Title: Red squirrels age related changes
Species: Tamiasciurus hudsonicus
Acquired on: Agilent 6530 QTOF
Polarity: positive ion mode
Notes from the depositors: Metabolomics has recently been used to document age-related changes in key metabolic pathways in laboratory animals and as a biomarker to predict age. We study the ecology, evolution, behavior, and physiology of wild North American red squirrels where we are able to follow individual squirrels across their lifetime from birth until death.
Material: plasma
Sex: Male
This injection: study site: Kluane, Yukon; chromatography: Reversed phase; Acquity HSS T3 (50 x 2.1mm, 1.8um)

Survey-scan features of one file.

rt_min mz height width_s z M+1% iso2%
0.56 514.877 6.3e3 2 - - -
0.56 174.939 6.2e3 3 - - -
0.56 106.951 5.8e3 3 - - -
0.56 582.863 5.5e3 2 - - -
0.56 310.912 5.1e3 3 - - -
0.57 352.899 2.0e4 2 - - -
0.57 488.873 1.5e4 2 - - -
0.57 422.886 7.1e3 3 - - -
0.57 164.920 7.0e3 2 - - -
0.57 354.895 6.7e3 2 - - -
0.58 191.076 1.5e4 4 - - -
0.58 410.857 1.4e4 2 - - -
0.58 342.869 9.2e3 2 - - -
0.58 284.910 6.7e3 2 - - -
0.58 344.865 6.4e3 2 - - -
0.58 480.843 5.7e3 2 - - -
0.58 468.813 5.5e3 3 - - -
0.59 402.824 8.1e3 3 - - -
0.59 400.827 7.8e3 3 - - -
0.59 274.881 6.1e3 3 - - -
0.59 334.838 4.8e3 2 - - -
0.59 460.783 4.7e3 2 - - -
0.59 586.730 4.3e3 2 - - -
0.59 124.036 4.1e3 5 - - -
0.59 458.785 3.7e3 2 - - -
0.59 183.110 3.6e3 3 - - -
0.59 200.040 3.5e3 2 - - -
0.59 189.160 1.5e4 2 1 15 -
0.59 152.068 1.2e4 2 - - -
0.59 197.101 6.4e3 2 - - -
0.59 279.129 5.3e3 3 - - -
0.59 518.741 4.2e3 2 - - -
0.60 392.796 7.8e3 2 - - -
0.60 450.754 5.1e3 2 - - -
0.60 452.750 3.7e3 2 - - -
0.60 442.721 3.3e3 2 - - -
0.60 448.758 3.2e3 2 - - -
0.63 782.432 3.6e3 2 - - -
0.63 846.584 3.3e3 3 - - -
0.63 498.818 3.1e3 2 - - -
0.64 220.044 1.6e4 2 - - -
0.64 263.057 9.9e3 2 - - -
0.64 221.020 6.2e3 3 - - -
0.64 114.045 1.1e4 3 - - -
0.64 223.069 1.1e4 3 - - -
0.64 316.089 7.9e3 2 - - -
0.64 279.168 6.6e3 3 - - -
0.64 241.079 5.5e3 2 - - -
0.64 175.035 4.1e3 2 - - -
0.64 273.097 3.7e3 2 - - -
0.64 59.056 3.4e3 3 - - -
0.65 145.027 3.2e3 4 - - -
0.66 249.133 1.9e4 2 - - -
0.66 320.206 1.0e4 2 - - -
0.66 255.096 1.0e4 3 - - -
0.66 129.044 8.3e3 4 - - -
0.66 150.054 7.2e3 3 - - -
0.66 176.018 5.3e3 2 - - -
0.66 109.007 3.7e3 2 - - -
0.67 411.127 1.3e4 3 - - -
0.67 191.078 1.1e4 2 - - -
0.67 275.007 9.7e3 2 - - -
0.67 421.235 8.3e3 3 1 27 -
0.67 237.157 7.8e3 3 - - -
0.67 164.069 6.8e3 3 - - -
0.67 195.063 4.8e3 2 - - -
0.67 276.999 4.1e3 2 - - -
0.67 168.040 4.0e3 3 - - -
0.67 177.136 3.5e3 2 - - -
0.68 173.020 1.8e4 3 - - -
0.68 276.096 1.8e4 3 - - -
0.68 160.012 1.2e4 2 - - -
0.68 144.080 1.2e4 2 - - -
0.68 134.059 1.0e4 3 - - -
0.68 277.188 9.4e3 4 - - -
0.68 156.071 9.4e3 3 - - -
0.68 349.080 7.4e3 3 - - -
0.68 173.065 7.2e3 3 - - -
0.68 268.034 5.8e3 2 - - -
0.68 427.078 5.3e3 3 - - -
0.68 308.082 5.2e3 2 - - -
0.68 423.047 4.5e3 3 - - -
0.68 371.060 3.9e3 3 - - -
0.68 177.070 3.3e3 3 - - -
0.68 449.060 3.2e3 3 - - -
0.69 187.036 1.1e4 2 - - -
0.69 267.036 9.5e3 2 - - -
0.69 286.100 8.5e3 2 - - -
0.69 139.031 7.4e3 5 - - -
0.69 244.061 4.6e3 2 - - -
0.69 317.198 4.2e3 3 - - -
0.70 400.059 3.2e3 5 - - -
0.71 90.045 4.0e3 2 - - -
0.71 371.043 3.3e3 3 - - -
0.72 212.965 4.7e3 3 - - -
0.72 361.047 3.0e3 5 - - -
0.73 64.998 7.1e3 2 - - -
0.73 198.078 6.1e3 2 - - -
0.73 82.938 4.8e3 2 - - -
0.73 205.113 3.3e3 4 - - -
0.74 169.052 6.6e3 5 - - -
0.74 114.059 3.7e3 4 - - -
0.74 155.036 3.5e3 2 - - -
0.75 147.072 1.8e4 4 - - -
0.75 140.064 1.5e4 4 - - -
0.76 216.018 4.8e3 4 - - -
0.77 157.044 3.1e3 8 - - -
0.79 114.064 3.4e3 8 - - -
0.79 164.917 3.1e3 3 - - -
0.83 160.130 1.2e4 3 - - -
0.84 175.002 1.1e4 17 - - -
0.84 308.099 4.1e3 6 - - -
0.84 170.040 3.9e3 8 - - -
0.85 286.121 1.3e4 4 1 15 -
0.85 156.100 1.1e4 3 1 14 -
0.85 276.106 7.0e3 6 - - -
0.85 164.921 4.5e3 9 - - -
0.85 174.042 3.4e3 4 - - -
0.86 160.031 4.7e3 6 - - -
0.86 113.029 4.3e3 7 - - -
0.86 213.121 4.3e3 7 - - -
0.87 143.121 7.2e3 5 - - -
0.87 162.053 5.6e3 4 1 19 -
0.88 155.043 1.2e4 7 - - -
0.88 142.938 5.6e3 15 - - -
0.89 254.121 1.5e4 5 - - -
0.89 219.097 1.2e4 5 - - -
0.89 90.055 4.3e3 6 - - -
0.89 55.055 1.6e4 6 - - -
0.89 115.050 6.3e3 7 - - -
0.89 172.092 4.5e3 12 - - -
0.90 84.044 1.3e4 5 - - -
0.91 259.095 4.1e3 3 - - -
0.92 233.185 5.4e3 7 1 17 -
0.92 190.994 4.7e3 7 - - -
0.93 189.124 1.8e4 5 - - -
0.93 140.033 9.0e3 6 - - -
0.93 275.196 6.7e3 7 - - -
0.93 76.040 5.5e3 6 - - -
0.93 74.024 4.6e3 6 - - -
0.93 211.103 3.6e3 7 - - -
0.94 267.060 1.1e4 5 1 15 -
0.94 245.077 7.7e3 4 - - -
0.94 155.078 3.5e3 3 - - -
0.95 84.081 1.8e4 5 1 9 -
0.95 126.052 3.3e3 11 - - -
0.96 204.064 1.9e4 7 - - -
0.96 142.085 4.5e3 5 - - -
0.97 298.085 4.3e3 8 - - -
0.98 205.034 9.5e3 12 1 16 -
0.98 123.046 5.5e3 6 - - -
0.98 144.103 4.2e3 9 - - -
0.98 113.033 4.2e3 8 - - -
0.99 172.041 1.2e4 17 - - -
0.99 205.031 1.0e4 6 1 15 -
0.99 56.051 5.9e3 6 - - -
0.99 91.041 4.9e3 6 - - -
0.99 102.056 4.5e3 8 - - -
0.99 304.177 1.3e4 3 - - -
0.99 305.207 1.2e4 4 1 19 -
0.99 233.983 6.7e3 12 - - -
0.99 160.028 4.9e3 6 - - -
0.99 319.125 4.6e3 4 - - -
1.00 286.097 8.5e3 5 - - -
1.00 110.014 4.0e3 13 - - -
1.01 231.100 8.2e3 5 - - -
1.01 233.010 6.5e3 4 - - -
1.01 219.020 3.2e3 8 - - -
1.02 119.019 1.8e4 5 1 9 -
1.02 128.108 1.5e4 9 - - -
1.02 95.012 1.1e4 6 - - -
1.02 65.007 6.2e3 6 - - -
1.02 168.099 5.6e3 8 - - -
1.02 73.030 5.5e3 6 - - -
1.03 157.048 5.9e3 10 - - -
1.03 161.011 4.6e3 6 - - -
1.04 319.123 4.7e3 10 - - -
1.04 190.117 3.5e3 9 - - -
1.04 120.068 3.2e3 17 - - -
1.04 236.999 3.8e3 6 - - -
1.04 58.067 3.5e3 7 - - -
1.05 129.019 6.4e3 4 - - -
1.05 116.107 5.0e3 7 - - -
1.05 145.034 3.2e3 11 - - -
1.06 132.074 4.7e3 5 - - -
1.09 147.009 8.1e3 3 - - -
1.09 197.987 7.4e3 5 - - -
1.09 156.073 4.5e3 11 - - -
1.09 122.019 4.6e3 2 - - -
1.10 273.087 1.1e4 4 - - -
1.11 175.007 1.0e4 8 1 10 11
1.12 80.052 3.5e3 6 - - -
1.14 162.115 5.3e3 10 - - -
1.14 202.111 4.6e3 7 - - -
1.14 143.035 3.8e3 16 - - -
1.15 132.079 3.6e3 8 - - -
1.16 172.045 1.4e4 6 1 13 12
1.16 86.064 3.5e3 6 - - -
1.16 427.112 3.3e3 11 1 29 -
1.17 215.024 4.3e3 4 - - -
1.17 101.028 3.2e3 6 - - -
1.18 121.051 1.5e4 32 - - -
1.18 140.064 4.8e3 9 - - -
1.19 166.068 5.4e3 6 - - -
1.20 141.963 7.2e3 8 - - -
1.22 152.036 1.9e4 6 - - -
1.22 298.089 1.1e4 4 1 15 8
1.22 84.048 9.8e3 5 - - -
1.22 148.101 7.2e3 8 - - -
1.22 157.051 3.6e3 6 - - -
1.22 107.074 3.4e3 6 - - -
1.22 114.064 3.1e3 6 - - -
1.23 131.058 5.9e3 5 - - -
1.24 566.165 3.4e3 6 1 34 -
1.24 162.110 4.5e3 11 - - -
1.26 203.052 5.7e3 21 - - -
1.26 116.070 4.8e3 18 - - -
1.26 114.056 4.5e3 5 - - -
1.26 61.040 3.2e3 4 - - -
1.27 132.067 9.7e3 5 - - -
1.27 278.094 3.3e3 4 - - -
1.27 128.105 3.3e3 10 - - -
1.28 118.086 1.6e4 19 - - -
1.28 76.039 4.7e3 5 - - -
1.29 160.098 1.9e4 7 1 10 -
1.29 125.021 1.7e4 5 - - -
1.29 167.077 9.9e3 7 - - -
1.29 147.003 6.0e3 5 - - -
1.29 229.028 4.6e3 6 - - -
1.29 122.015 4.5e3 3 - - -
1.30 204.129 8.9e3 6 - - -
1.30 197.985 8.1e3 5 - - -
1.30 145.097 7.3e3 6 - - -
1.30 88.039 4.8e3 6 - - -
1.30 116.105 4.4e3 6 - - -
1.31 140.067 5.0e3 10 - - -
1.31 158.116 3.2e3 14 - - -
1.33 123.044 9.9e3 6 1 15 -
1.34 204.062 1.8e4 8 1 14 -
1.34 147.042 7.4e3 5 - - -
1.34 307.047 6.7e3 6 - - -
1.34 450.162 4.3e3 6 1 26 -
1.34 258.117 3.1e3 6 - - -
1.34 233.112 6.9e3 5 - - -
1.34 119.049 5.2e3 5 - - -
1.35 229.154 1.9e4 17 - - -
1.35 188.127 6.5e3 7 1 23 -
1.35 125.986 5.6e3 10 - - -
1.35 230.096 3.3e3 21 - - -
1.36 314.061 3.3e3 8 - - -
1.37 141.958 9.4e3 12 1 16 8
1.37 200.127 4.2e3 18 - - -
1.37 172.976 3.2e3 4 - - -
1.38 113.034 1.3e4 5 - - -
1.38 233.010 3.4e3 5 - - -
1.39 221.091 1.1e4 11 1 21 40
1.39 267.059 7.1e3 6 1 16 -
1.39 245.077 6.1e3 6 - - -
1.42 160.129 6.0e3 7 - - -
1.43 233.060 4.9e3 12 - - -
1.43 124.029 4.0e3 5 - - -
1.43 263.022 3.1e3 9 - - -
1.44 127.037 1.1e4 8 - - -
1.44 247.050 3.8e3 12 - - -
1.44 262.017 3.7e3 3 - - -
1.44 351.099 3.4e3 11 - - -
1.44 149.019 3.1e3 8 - - -
1.45 292.082 4.5e3 10 - - -
1.45 204.131 3.5e3 5 - - -
1.47 144.101 8.0e3 10 - - -
1.49 69.070 8.1e3 11 - - -
1.49 129.066 3.1e3 6 - - -
1.50 147.075 8.9e3 20 - - -
1.50 308.070 3.5e3 6 - - -
1.51 244.076 5.8e3 18 - - -
1.51 233.111 4.5e3 6 - - -
1.51 241.154 3.6e3 22 - - -
1.52 203.101 4.5e3 4 - - -
1.53 262.085 3.1e3 7 - - -
1.54 432.234 4.7e3 10 - - -
1.54 176.073 6.0e3 5 - - -
1.58 231.086 6.2e3 4 - - -
1.59 340.197 1.0e4 4 - - -
1.61 307.045 1.2e4 12 - - -
1.61 284.099 4.6e3 19 - - -
1.62 489.143 5.2e3 7 - - -
1.62 511.124 3.5e3 8 - - -
1.63 292.074 6.2e3 9 - - -
1.63 278.125 5.2e3 5 - - -
1.64 238.155 3.2e3 6 - - -
1.68 174.114 9.9e3 13 - - -
1.69 194.117 3.3e3 51 - - -
1.70 210.079 3.0e3 9 - - -
1.71 105.528 3.3e3 5 - - -
1.74 130.084 1.7e4 5 - - -
1.74 141.065 6.0e3 5 - - -
1.74 173.023 5.5e3 11 1 16 -
1.74 72.081 3.2e3 41 - - -
1.74 151.045 3.9e3 16 - - -
1.74 249.121 3.7e3 5 - - -
1.75 195.113 1.6e4 8 - - -
1.75 296.197 5.1e3 6 1 17 -
1.75 142.050 3.8e3 4 - - -
1.77 237.087 4.6e3 9 - - -
1.79 189.009 3.2e3 6 - - -
1.79 186.112 9.3e3 11 1 13 -
1.81 231.085 1.4e4 5 - - -
1.81 166.050 3.7e3 4 - - -
1.81 230.098 3.0e3 15 - - -
1.82 268.104 1.9e4 8 - - -
1.82 227.054 3.3e3 5 - - -
1.83 293.243 1.7e4 10 1 19 -
1.83 154.065 1.7e4 12 1 15 -
1.83 203.081 1.2e4 10 1 21 35
1.84 136.040 1.2e4 9 - - -
1.84 443.130 6.4e3 19 1 20 -
1.87 152.057 1.6e4 6 - - -
1.87 294.155 4.0e3 14 - - -
1.88 168.063 4.1e3 14 - - -
1.89 230.100 3.8e3 5 - - -
1.92 186.059 4.0e3 11 - - -
1.92 157.094 3.1e3 13 - - -
1.94 173.023 7.6e3 5 - - -
1.94 151.042 4.1e3 7 - - -
1.95 179.079 4.5e3 7 - - -
2.00 61.040 3.6e3 17 - - -
2.01 202.052 3.5e3 9 - - -
2.02 262.165 1.4e4 6 1 18 -
2.03 159.112 6.6e3 7 - - -
2.03 181.095 6.2e3 12 - - -
2.04 232.129 3.1e3 6 - - -
2.07 174.113 5.5e3 9 - - -
2.08 220.101 3.5e3 10 - - -
2.11 293.243 4.4e3 5 1 14 -
2.11 258.120 3.3e3 6 - - -
2.12 227.055 4.6e3 5 - - -
2.14 139.038 6.7e3 10 - - -
2.14 169.048 1.1e4 5 - - -
2.14 252.124 4.7e3 7 - - -
2.17 182.985 4.4e3 46 - - -
2.17 167.080 3.4e3 8 - - -
2.18 237.088 3.9e3 10 - - -
2.21 166.049 7.1e3 6 - - -
2.21 229.062 5.2e3 8 - - -
2.24 94.065 4.4e3 9 - - -
2.24 158.154 1.1e4 9 - - -
2.24 136.075 4.7e3 9 - - -
2.26 289.090 5.0e3 14 - - -
2.29 101.060 5.8e3 10 - - -
2.29 141.053 3.6e3 10 - - -
2.30 322.123 1.7e4 6 1 18 9
2.30 245.148 4.9e3 14 - - -
2.30 185.090 3.7e3 8 - - -
2.31 153.065 1.1e4 4 1 10 -
2.32 151.096 5.2e3 9 - - -
2.34 367.152 4.4e3 6 1 23 -
2.34 272.134 3.2e3 8 - - -
2.34 172.977 7.6e3 45 - - -
2.38 247.129 5.8e3 9 - - -
2.43 279.102 5.4e3 5 1 19 -
2.43 272.137 4.1e3 6 - - -
2.44 141.959 1.7e4 47 - - -
2.44 125.986 1.5e4 43 - - -
2.44 144.101 1.3e4 5 - - -
2.44 74.024 1.1e4 5 - - -
2.44 84.960 5.1e3 42 - - -
2.44 158.003 4.1e3 46 - - -
2.49 403.073 3.1e3 4 - - -
2.54 190.072 4.0e3 6 - - -
2.55 247.093 9.6e3 4 - - -
2.56 103.023 8.6e3 8 1 10 -
2.56 521.132 6.2e3 5 1 34 -
2.57 331.131 1.8e4 6 1 27 8
2.57 876.227 5.5e3 5 1 45 25
2.59 100.081 4.0e3 8 - - -
2.59 237.052 1.1e4 8 1 20 67
2.59 298.080 7.0e3 5 1 19 -
2.60 269.938 3.5e3 5 - - -
2.62 534.189 5.4e3 5 1 25 -
2.71 132.101 7.3e3 55 - - -
2.72 86.097 3.5e3 46 - - -
2.73 151.060 5.2e3 5 - - -
2.73 122.056 3.5e3 5 - - -
2.74 202.143 2.0e4 6 1 15 -
2.75 230.096 7.1e3 11 1 15 -
2.77 195.110 4.7e3 8 - - -
2.77 309.181 3.4e3 5 1 26 -
2.78 173.128 4.3e3 9 - - -
2.83 127.049 3.2e3 12 - - -
2.85 366.126 9.4e3 7 - - -
2.85 398.174 4.3e3 8 1 26 -
2.87 167.084 4.2e3 9 - - -
2.90 225.044 6.7e3 5 - - -
2.90 207.033 4.0e3 5 - - -
2.90 135.013 3.6e3 5 - - -
2.90 311.125 3.5e3 5 1 30 -
2.90 242.072 3.1e3 11 - - -
2.90 253.116 1.1e4 9 1 12 -
2.94 276.180 3.3e3 10 - - -
2.96 203.081 9.2e3 21 - - -
